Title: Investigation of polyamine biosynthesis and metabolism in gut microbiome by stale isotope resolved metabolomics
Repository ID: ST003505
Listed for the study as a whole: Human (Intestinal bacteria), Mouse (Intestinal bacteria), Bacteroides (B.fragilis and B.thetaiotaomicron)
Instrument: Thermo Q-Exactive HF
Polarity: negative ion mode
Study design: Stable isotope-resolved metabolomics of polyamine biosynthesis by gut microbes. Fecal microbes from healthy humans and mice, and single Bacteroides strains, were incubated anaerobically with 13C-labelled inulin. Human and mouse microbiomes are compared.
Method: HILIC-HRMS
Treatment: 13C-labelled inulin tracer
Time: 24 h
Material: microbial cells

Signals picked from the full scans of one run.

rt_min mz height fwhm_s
9.56 188.054 5.9e6 8
9.56 61.986 1.7e6 2
9.56 91.020 1.7e6 1
9.56 101.058 1.3e6 4
9.56 68.994 9.6e5 3
9.57 104.033 1.3e6 2
9.57 151.060 9.6e5 3
9.57 59.012 6.2e5 1
9.57 84.007 5.8e5 2
9.57 74.022 5.6e5 2
9.58 149.053 1.3e6 8
9.58 61.986 1.2e6 3
9.58 68.994 7.6e5 4
9.61 60.991 2.0e7 2
9.61 65.012 1.3e6 3
9.63 60.991 2.1e7 2
9.63 151.060 1.3e6 4
9.63 101.058 9.4e5 3
9.63 128.033 8.4e6 10
9.65 60.991 2.1e7 2
9.65 65.012 2.0e6 4
9.65 74.022 9.9e5 4
9.66 150.057 7.7e6 10
9.66 149.053 1.7e6 4
9.66 133.031 9.0e5 4
9.66 68.994 8.7e5 3
9.66 129.036 4.5e5 4
9.67 61.986 1.2e6 2
9.67 101.058 1.2e6 3
9.67 104.033 5.6e5 1
9.70 135.038 9.5e6 7
9.70 60.991 2.1e7 1
9.72 61.986 1.2e6 1
9.72 133.031 1.0e6 2
9.72 128.033 8.9e6 4
9.72 151.060 1.3e6 3
9.72 65.012 1.3e6 3
9.72 167.994 1.1e6 7
9.72 243.060 6.2e5 9
9.73 180.058 5.1e5 4
